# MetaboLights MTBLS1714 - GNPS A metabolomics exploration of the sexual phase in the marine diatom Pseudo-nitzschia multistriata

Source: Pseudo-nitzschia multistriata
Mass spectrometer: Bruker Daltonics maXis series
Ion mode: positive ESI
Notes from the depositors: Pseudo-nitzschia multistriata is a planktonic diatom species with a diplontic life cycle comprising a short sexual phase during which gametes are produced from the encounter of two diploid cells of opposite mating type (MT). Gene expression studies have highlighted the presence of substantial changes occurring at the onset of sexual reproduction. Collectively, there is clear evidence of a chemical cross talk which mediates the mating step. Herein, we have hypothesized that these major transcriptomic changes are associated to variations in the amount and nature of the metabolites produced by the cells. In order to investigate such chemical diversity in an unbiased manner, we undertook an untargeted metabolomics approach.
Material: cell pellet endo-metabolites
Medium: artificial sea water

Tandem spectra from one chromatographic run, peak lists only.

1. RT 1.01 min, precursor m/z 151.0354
66.0188:45  67.0208:6  68.0164:4  68.9821:74  69.9835:12  70.9798:8  82.0137:19  83.0149:4  84.0116:2  86.9928:15  96.9888:13  98.9863:3  100.0251:2  110.0089:100  111.0102:15  112.0065:11  114.9877:3  128.0195:28  129.0209:5  130.0171:3

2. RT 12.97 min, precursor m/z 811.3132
409.1622:15  410.1658:3  425.1364:100  426.1397:25  427.1374:8

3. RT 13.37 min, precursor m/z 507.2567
86.0963:2  125.0004:3  184.0738:21  507.2566:100

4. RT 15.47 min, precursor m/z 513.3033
86.0968:3  184.0739:31  513.3035:100

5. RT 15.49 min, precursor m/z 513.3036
86.0960:3  146.9822:5  184.0737:13  455.2167:4  513.3037:100

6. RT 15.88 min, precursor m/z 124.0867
84.9597:5  122.0967:22  124.0872:100

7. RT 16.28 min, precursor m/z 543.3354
86.0966:14  98.9847:2  125.0001:13  184.0739:100  185.0770:7

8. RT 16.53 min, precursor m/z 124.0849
83.0600:5  122.0964:19  124.0871:100

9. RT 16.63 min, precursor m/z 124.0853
83.0604:7  84.9599:6  122.0968:20  124.0874:100

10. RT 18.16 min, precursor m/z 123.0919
122.0965:100  123.0919:94

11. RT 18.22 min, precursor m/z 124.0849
83.0601:4  122.0968:26  124.0871:100

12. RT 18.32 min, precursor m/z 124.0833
83.0604:5  122.0961:28  124.0867:100

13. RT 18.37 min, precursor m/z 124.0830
77.0384:5  83.0604:7  122.0961:34  124.0868:100

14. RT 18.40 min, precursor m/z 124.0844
83.0603:5  122.0964:27  124.0868:100

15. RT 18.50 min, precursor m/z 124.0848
83.0604:4  122.0961:21  124.0868:100

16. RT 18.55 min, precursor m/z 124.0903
82.0652:4  83.0601:6  122.0965:32  124.0869:100

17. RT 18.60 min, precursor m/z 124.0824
83.0600:17  122.0963:100

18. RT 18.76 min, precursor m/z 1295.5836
659.2854:100  660.2888:35  661.2910:8  977.4343:12  977.9348:11  978.4382:7  978.9386:4  1295.5825:16

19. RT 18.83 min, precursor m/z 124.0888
83.0606:5  122.0965:24  124.0869:100

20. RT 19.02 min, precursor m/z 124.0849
82.0647:4  83.0601:6  122.0964:29  124.0868:100

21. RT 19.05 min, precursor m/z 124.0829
83.0603:30  122.0965:100

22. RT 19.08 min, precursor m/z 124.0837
83.0606:5  122.0964:28  124.0869:100

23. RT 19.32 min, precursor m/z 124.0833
83.0601:6  122.0964:26  124.0868:100

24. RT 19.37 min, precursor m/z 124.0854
83.0595:3  122.0960:24  124.0868:100

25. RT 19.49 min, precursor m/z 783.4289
184.0736:7  329.0284:5  555.2189:4  783.4283:100

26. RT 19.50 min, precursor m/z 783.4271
184.0741:6  555.2208:5  783.4283:100

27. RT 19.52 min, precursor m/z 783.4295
184.0741:4  270.9849:3  329.0280:3  555.2198:6  783.4293:100

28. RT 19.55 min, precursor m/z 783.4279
184.0735:4  270.9850:2  329.0264:4  555.2201:5  783.4273:100

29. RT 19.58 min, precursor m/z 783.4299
184.0738:3  329.0279:5  555.2196:5  783.4286:100

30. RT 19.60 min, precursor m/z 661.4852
661.4852:100

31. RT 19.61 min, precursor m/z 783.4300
184.0738:3  270.9865:3  329.0282:4  555.2212:6  783.4291:100

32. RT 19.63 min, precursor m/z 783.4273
184.0729:3  198.9646:2  270.9854:2  286.9797:1  329.0267:4  555.2203:6  783.4290:100

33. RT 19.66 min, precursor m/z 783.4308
182.9689:1  184.0732:3  198.9644:2  270.9852:2  288.9958:1  329.0273:5  555.2198:5  783.4285:100

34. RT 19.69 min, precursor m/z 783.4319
184.0739:2  198.9643:1  270.9854:3  286.9808:1  329.0265:5  555.2208:5  556.2220:2  783.4279:100

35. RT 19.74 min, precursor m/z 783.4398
184.0750:2  270.9873:2  286.9808:2  329.0280:5  555.2209:5  561.4492:2  783.4289:100

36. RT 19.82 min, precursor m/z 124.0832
83.0603:8  122.0965:37  124.0870:100

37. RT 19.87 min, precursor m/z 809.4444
184.0730:15  270.9843:5  329.0269:7  555.2183:5  809.4438:100

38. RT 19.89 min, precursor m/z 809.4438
184.0732:10  270.9862:4  329.0252:5  555.2202:4  809.4437:100

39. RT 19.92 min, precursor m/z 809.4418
184.0729:8  270.9865:5  329.0278:7  809.4442:100

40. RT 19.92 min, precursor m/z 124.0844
83.0606:5  122.0964:30  124.0868:100

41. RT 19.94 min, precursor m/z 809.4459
184.0740:6  329.0273:7  555.2208:4  809.4431:100

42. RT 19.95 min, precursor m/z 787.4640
184.0728:5  325.2341:6  351.2497:5  551.2485:11  561.4480:100  562.4509:40  563.4627:27  564.4657:8  577.2632:7  785.4313:11  787.4631:25

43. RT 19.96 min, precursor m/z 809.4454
184.0734:5  226.9516:3  270.9859:3  329.0285:6  555.2189:4  581.2365:3  809.4441:100

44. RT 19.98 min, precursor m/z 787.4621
184.0732:6  226.9498:4  325.2349:7  351.2486:7  551.2488:11  561.4480:100  562.4507:38  563.4614:23  564.4664:7  577.2643:9  785.4316:10  787.4615:31

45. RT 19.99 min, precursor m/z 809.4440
184.0738:5  329.0276:5  555.2203:3  809.4441:100

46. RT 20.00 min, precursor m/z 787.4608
184.0721:6  325.2355:6  351.2500:5  551.2488:7  561.4476:100  562.4509:35  563.4615:27  564.4659:8  577.2639:9  785.4353:9  787.4620:27

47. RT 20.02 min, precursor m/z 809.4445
184.0736:5  270.9861:4  329.0269:7  555.2227:3  809.4442:100

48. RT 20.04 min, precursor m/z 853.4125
270.9852:4  329.0273:6  575.1876:4  783.4308:4  853.4136:100

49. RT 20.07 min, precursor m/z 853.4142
184.0734:2  270.9863:3  329.0277:6  575.1896:3  853.4139:100

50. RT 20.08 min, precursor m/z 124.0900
83.0605:7  106.0649:4  122.0965:37  124.0870:100

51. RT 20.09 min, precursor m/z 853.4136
198.9644:2  226.9512:2  329.0271:4  575.1888:3  853.4138:100

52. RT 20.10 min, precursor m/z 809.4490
81.0699:4  105.0700:3  184.0737:4  270.9857:4  329.0276:4  555.2197:3  565.4247:4  581.2383:3  583.4357:10  584.4382:3  809.4453:100

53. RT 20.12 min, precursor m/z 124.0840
83.0602:6  106.0647:3  122.0965:31  124.0871:100

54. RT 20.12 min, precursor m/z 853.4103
270.9867:3  329.0275:6  575.1888:4  853.4128:100

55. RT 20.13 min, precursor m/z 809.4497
91.0544:3  184.0730:3  270.9869:3  329.0288:6  581.2372:3  583.4335:7  809.4445:100

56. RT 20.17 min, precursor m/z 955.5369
955.5385:100

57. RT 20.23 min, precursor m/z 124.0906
82.0647:4  83.0605:6  106.0649:6  122.0966:35  124.0870:100

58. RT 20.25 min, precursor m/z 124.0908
83.0600:4  106.0645:3  122.0965:30  124.0871:100

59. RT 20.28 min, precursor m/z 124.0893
83.0606:5  106.0658:3  122.0966:30  124.0871:100

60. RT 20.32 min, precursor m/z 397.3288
397.3289:100

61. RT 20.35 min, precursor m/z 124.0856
79.0543:4  83.0606:6  107.0734:3  122.0965:39  124.0870:100

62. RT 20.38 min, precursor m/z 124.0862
83.0601:6  107.0729:3  122.0966:32  124.0869:100

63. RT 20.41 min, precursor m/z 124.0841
79.0546:3  82.0653:5  83.0599:5  122.0965:38  124.0869:100
